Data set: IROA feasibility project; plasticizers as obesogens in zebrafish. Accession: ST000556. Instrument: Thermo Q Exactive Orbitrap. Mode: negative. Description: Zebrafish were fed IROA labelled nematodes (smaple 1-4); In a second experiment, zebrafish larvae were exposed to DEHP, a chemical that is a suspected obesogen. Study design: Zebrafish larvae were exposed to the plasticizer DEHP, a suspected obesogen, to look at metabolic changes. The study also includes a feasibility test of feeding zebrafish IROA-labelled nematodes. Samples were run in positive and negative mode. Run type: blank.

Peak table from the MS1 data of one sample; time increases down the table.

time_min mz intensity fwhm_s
14.63 157.012 6.2e3 15
14.65 459.163 1.1e4 4
14.66 92.025 3.3e4 3
14.67 269.131 6.3e3 4
14.67 317.950 5.4e3 2
14.68 445.176 5.6e3 3
14.69 455.206 6.8e3 8
14.69 894.411 5.5e3 2
14.69 297.243 1.3e4 8
14.71 84.990 8.8e3 34
14.71 172.868 8.7e3 18
14.73 299.260 2.7e4 3
14.73 827.561 1.2e4 96
14.73 138.019 5.6e3 2
14.74 146.923 6.0e3 3
14.74 92.025 3.9e4 10
14.74 249.964 7.0e3 4
14.75 91.030 1.3e4 12
14.75 295.228 6.6e3 2
14.76 128.878 5.5e3 3
14.77 297.186 9.3e3 1
14.77 829.575 2.0e4 4
14.78 142.041 5.6e3 5
14.79 218.986 7.0e3 5
14.79 157.012 5.9e3 1
14.80 869.181 5.7e3 8
14.81 829.583 2.2e4 38
14.81 333.221 5.6e3 2
14.81 376.903 7.1e3 6
14.81 171.067 6.6e3 2
14.82 92.007 2.9e4 17
14.82 269.213 1.2e4 3
14.82 792.528 1.5e4 87
14.82 167.038 1.1e4 3
14.82 224.028 9.2e3 2
14.82 91.022 7.8e3 19
14.82 444.892 6.5e3 7
14.82 241.055 4.0e4 3
14.82 497.092 2.2e4 3
14.82 285.065 1.2e4 3
14.82 166.040 1.1e4 3
14.82 124.052 8.5e3 3
14.82 896.571 6.5e3 3
14.83 507.122 1.8e4 3
14.83 122.036 1.1e4 1
14.83 877.220 1.0e4 24
14.83 211.046 7.5e3 3
14.83 432.865 5.9e3 6
14.83 92.025 4.1e4 2
14.83 512.879 5.5e3 3
14.84 345.185 2.0e4 3
14.84 311.201 2.3e4 2
14.84 794.533 8.1e3 2
14.85 502.850 5.9e3 2
14.86 867.191 5.8e3 13
14.87 297.244 6.2e3 3
14.88 299.260 1.0e4 4
14.88 793.535 7.1e3 10
14.89 878.219 9.0e3 18
14.89 939.535 6.1e3 10
14.89 134.047 5.5e3 2
14.89 170.871 1.2e4 112
14.89 154.037 5.8e3 1
14.90 92.025 4.3e4 3
14.90 879.218 7.7e3 10
14.91 93.020 5.8e3 2
14.93 92.025 4.0e4 2
14.93 208.014 6.1e3 6
14.95 249.149 1.6e4 3
14.96 91.030 1.3e4 12
14.96 297.244 1.8e4 3
14.97 893.399 8.1e3 1
14.98 92.025 3.8e4 5
14.98 171.067 5.8e3 1
14.98 222.850 5.8e3 3
14.98 804.567 4.6e4 156
14.99 168.989 7.1e3 3
15.00 938.539 1.0e4 54
15.00 481.105 8.8e3 6
15.00 805.574 1.0e4 88
15.00 144.031 5.9e3 2
15.01 793.535 9.2e3 22
15.01 102.949 9.0e3 13
15.02 91.030 1.6e4 11
15.02 896.571 6.6e3 1
15.03 758.049 2.2e4 2
15.03 741.058 1.4e4 3
15.04 731.030 7.7e3 3
15.04 536.178 5.5e3 1
15.04 92.025 4.1e4 5
15.04 176.843 6.8e3 15
15.05 826.557 2.2e4 119
15.05 126.881 8.3e3 41
15.05 83.036 8.2e3 5
15.05 249.964 5.7e3 2
15.05 228.902 6.7e3 5
15.05 339.291 5.8e3 2
15.08 157.012 6.7e3 3
15.09 92.007 3.0e4 31
15.09 299.260 8.1e3 3
15.09 297.244 1.9e4 3
15.10 271.229 2.6e4 3
15.10 83.036 9.4e3 3
15.10 811.571 7.2e3 3
15.10 926.386 6.1e3 7
15.11 870.544 3.2e4 143
15.12 94.925 9.0e3 13
15.12 92.025 4.3e4 2
15.12 894.411 7.1e3 10
15.12 896.558 5.4e3 2
15.12 111.020 5.5e3 2
15.13 852.579 3.0e4 98
15.13 925.384 8.4e3 11
15.13 269.213 1.6e4 2
15.13 127.015 6.9e3 10
15.14 178.842 6.9e3 4
15.16 168.030 5.5e3 5
15.17 208.014 6.7e3 15
15.18 344.280 9.2e3 3
15.18 871.555 1.6e4 127
15.18 148.052 6.9e3 2
15.18 326.903 6.2e3 5
15.18 334.252 5.7e3 2
15.20 218.986 5.7e3 6
15.21 92.928 1.2e4 33
15.21 264.161 8.9e3 4
15.21 168.989 6.6e3 2
15.22 894.410 7.0e3 6
15.23 297.244 7.3e3 3
15.23 742.544 5.4e3 3
15.24 860.520 6.4e3 2
15.24 83.036 1.0e4 36
15.24 158.047 6.4e3 7
15.24 500.853 6.1e3 2
15.24 149.047 5.7e3 3
15.25 611.160 3.5e4 3
15.25 124.052 1.3e4 3
15.25 91.030 1.5e4 9
15.25 89.024 1.1e4 112
15.25 97.040 7.6e3 1
15.25 171.067 7.6e3 4
15.25 107.025 6.3e3 3
15.25 80.025 6.2e3 2
15.25 82.041 6.0e3 2
15.25 134.072 5.7e3 2
15.26 128.959 5.4e3 2
15.28 157.012 6.8e3 2
15.29 93.020 5.7e3 5
15.30 811.571 8.5e3 3
15.31 429.286 5.6e3 2
15.31 172.941 6.2e3 1
15.31 218.987 5.6e3 5
15.32 299.260 7.1e3 2
15.33 92.928 1.1e4 7
15.33 90.998 6.3e3 3
15.34 264.161 6.2e3 3
15.34 123.056 8.9e3 5
15.34 186.079 5.6e3 3
15.34 144.031 5.4e3 5
15.35 742.536 8.1e3 1
15.35 126.905 5.9e3 5
15.36 128.878 5.6e3 3
15.36 107.025 7.5e3 4
15.37 620.856 5.9e3 2
15.37 432.864 6.1e3 10
15.38 498.215 7.9e3 13
15.39 220.853 8.0e3 17
15.39 836.586 5.7e3 5
15.39 147.067 5.4e3 5
15.41 82.971 8.7e3 12
15.41 138.067 7.9e3 1
15.41 297.244 6.1e3 3
15.41 108.020 9.7e3 7
15.41 134.047 5.8e3 2
15.41 95.025 5.7e3 2
15.42 172.941 5.7e3 2
15.43 366.874 6.1e3 2
15.44 144.031 6.2e3 5
15.45 491.180 6.7e3 4
15.45 220.147 2.6e4 2
15.45 172.063 6.6e3 5
15.45 212.979 6.4e3 1
15.45 187.098 5.7e3 3
15.46 159.067 6.3e3 3
15.47 489.183 1.3e4 72
15.48 175.062 6.2e3 4
15.49 490.185 5.8e3 4
15.49 568.840 5.6e3 2
15.50 111.020 5.7e3 2
15.52 134.072 8.2e3 1
15.52 144.031 6.6e3 5
15.53 317.951 5.9e3 2
15.53 141.923 5.6e3 3
15.54 135.031 6.9e3 4
15.55 836.575 5.4e3 4
15.55 125.036 5.7e3 3
15.56 954.236 5.7e3 3
15.56 896.571 5.5e3 5
15.57 434.862 6.1e3 2
15.58 82.029 7.4e3 1
15.58 95.025 7.1e3 3
15.58 92.928 1.2e4 13
15.58 177.078 5.4e3 5
15.59 126.905 6.0e3 1
15.59 138.860 5.4e3 1
15.60 92.007 2.7e4 13
15.60 121.041 6.7e3 2
15.60 150.067 5.8e3 7
15.60 80.025 5.8e3 3
15.61 309.146 5.6e3 2
15.61 853.583 1.7e4 96
15.61 218.986 6.3e3 2
15.62 105.046 1.0e4 7
15.62 144.057 6.1e3 1
15.62 135.068 5.3e3 2
15.63 444.893 5.9e3 9
15.64 158.047 7.5e3 10
15.64 297.244 6.0e3 2
15.64 168.031 5.7e3 7
15.65 810.565 1.3e4 66
15.65 107.025 7.8e3 3
15.65 90.009 7.7e3 1
15.65 95.025 6.9e3 2
15.65 97.040 6.1e3 2
15.65 82.041 5.7e3 2
15.65 104.025 5.6e3 5
15.65 108.020 7.6e3 3
15.65 208.014 7.2e3 9
15.65 134.072 6.8e3 1
15.66 943.205 6.7e3 10
15.66 953.230 1.1e4 17
15.67 225.025 6.4e3 2
15.67 241.055 3.8e4 3
15.67 571.111 1.8e4 3
15.67 297.047 1.3e4 3
15.67 951.237 1.3e4 23
15.68 166.040 1.0e4 8
15.68 285.065 8.4e3 3
15.68 581.138 4.3e4 3
15.68 91.022 2.8e4 3
15.68 224.028 9.3e3 2
15.69 167.037 7.8e3 5
15.69 93.020 7.5e3 22
15.69 157.012 7.1e3 3
15.70 836.586 7.1e3 3
15.70 326.903 6.0e3 3
15.70 394.890 7.3e3 4
15.71 93.007 1.2e4 11
15.71 941.203 6.8e3 7
15.71 490.185 5.7e3 1
15.73 928.381 6.3e3 1
15.73 512.879 6.1e3 3
15.73 491.180 5.9e3 2
15.74 91.030 1.4e4 27
15.75 154.037 5.9e3 5
15.76 144.031 7.7e3 3
15.77 91.030 1.5e4 9
15.77 134.072 9.0e3 6
15.77 552.868 8.0e3 9
15.77 202.073 5.6e3 3
15.78 159.067 8.1e3 6
15.78 896.559 7.8e3 27
15.78 121.040 7.0e3 4
15.78 954.236 5.3e3 2
15.79 952.240 1.0e4 20
15.79 94.925 1.0e4 28
15.80 227.202 3.0e4 3
15.80 295.189 1.0e4 3
15.80 135.056 5.6e3 2
15.80 94.980 7.2e3 4
15.80 942.203 5.3e3 3
15.81 186.079 6.8e3 2
15.81 144.031 6.5e3 2
15.81 147.067 8.0e3 3
15.81 175.062 6.5e3 2
15.82 112.989 1.6e4 3
15.83 896.571 7.2e3 3
15.83 135.031 5.7e3 8
15.84 125.036 7.8e3 5
15.84 117.029 5.9e3 2
15.84 926.385 8.9e3 24
15.89 917.346 5.6e3 4
15.89 444.893 7.0e3 1
15.90 743.542 1.6e4 30
15.91 82.029 6.3e3 1
15.91 499.211 2.8e4 137
15.91 293.177 6.6e3 5
15.91 95.025 6.0e3 16
15.93 498.214 7.7e3 10
15.93 500.213 9.6e3 107
15.94 104.025 6.1e3 2
15.96 458.188 8.0e3 5
15.96 82.041 6.1e3 3
15.97 92.007 2.8e4 27
15.97 894.411 8.4e3 10
15.97 102.949 8.2e3 4
15.97 297.244 7.4e3 2
15.97 630.886 6.1e3 6
15.97 123.902 8.0e3 5
15.98 457.184 3.1e4 5
15.98 107.025 8.5e3 5
15.98 186.079 8.0e3 2
15.98 175.062 7.0e3 2
15.98 742.541 3.1e4 37
15.98 317.951 6.8e3 3
15.99 144.031 7.1e3 5
15.99 893.409 1.7e4 101
15.99 925.383 1.4e4 40
16.01 568.840 5.6e3 4
16.01 127.051 5.5e3 3
16.02 118.041 3.1e4 19
16.02 149.047 9.6e3 3
16.02 159.067 9.3e3 4
16.02 501.209 7.4e3 21
16.02 186.078 7.2e3 1
16.02 150.067 7.2e3 3
16.02 135.031 7.1e3 5
16.02 135.068 5.7e3 1
16.02 125.900 5.5e3 2
16.02 91.030 1.6e4 13
16.03 172.941 6.0e3 3
16.03 141.923 5.9e3 5
16.04 144.057 6.6e3 2
16.04 113.036 5.4e3 1
16.05 333.938 6.4e3 3
16.06 169.052 5.4e3 4
16.06 90.009 1.3e4 2
16.06 108.020 1.0e4 2
16.06 80.025 8.8e3 1
16.06 104.025 8.2e3 3
16.06 147.067 8.1e3 2
16.06 82.029 7.4e3 2
16.06 121.041 7.4e3 2
16.06 97.040 7.1e3 5
16.07 84.990 9.0e3 21
16.08 253.217 2.0e4 3
16.08 375.274 1.1e4 3
16.08 191.058 6.7e3 2
16.08 177.078 6.3e3 3
16.08 365.246 1.2e4 3
16.10 82.971 9.8e3 36
16.10 455.206 1.5e4 75
16.12 326.903 6.1e3 1
16.12 500.853 7.7e3 5
16.12 134.072 7.6e3 2
16.13 159.067 8.1e3 4
16.13 172.063 6.3e3 6
16.13 135.068 5.6e3 1
16.13 91.030 2.0e4 6
16.13 445.176 9.6e3 83
16.13 93.020 9.6e3 5
16.13 155.021 7.1e3 17
16.13 175.062 5.5e3 4
16.15 128.959 5.4e3 5
16.16 90.009 6.1e3 2
16.18 386.197 2.2e4 3
16.19 212.980 5.5e3 2
16.19 127.051 5.6e3 5
16.20 135.031 6.2e3 7
16.20 896.561 9.8e3 15
16.21 90.009 1.2e4 1
16.21 159.067 1.1e4 4
16.21 108.020 1.0e4 10
16.21 97.040 7.7e3 1
16.21 82.041 7.6e3 2
16.21 536.182 7.4e3 9
16.22 91.030 1.7e4 15
16.22 523.155 1.7e4 5
16.22 104.025 7.1e3 3
16.22 80.025 5.7e3 3
16.22 265.950 5.4e3 2
16.23 550.171 1.2e4 5
16.24 279.233 1.3e4 3
16.24 134.072 1.1e4 2
16.24 138.067 7.3e3 4
16.24 135.068 6.2e3 3
16.25 92.007 2.7e4 30
16.25 830.583 1.8e4 51
16.25 82.029 6.1e3 3
16.26 811.572 5.4e3 3
16.26 805.574 8.6e3 18
16.27 897.565 6.9e3 18
16.27 176.843 7.8e3 2
16.28 477.166 7.6e3 5
16.28 145.052 4.1e4 1
16.28 131.036 4.0e4 1
16.28 136.051 3.5e4 1
16.28 122.036 3.4e4 1
16.28 121.052 3.4e4 1
16.28 132.057 3.2e4 1
16.28 134.036 3.2e4 1
16.28 124.052 3.1e4 1
16.28 133.052 2.9e4 4
16.28 110.036 2.7e4 17
16.28 163.063 2.4e4 1
16.28 157.052 2.2e4 1
16.28 148.052 1.8e4 1
16.28 123.056 1.6e4 1
16.28 159.067 1.4e4 1
16.28 172.063 1.2e4 1
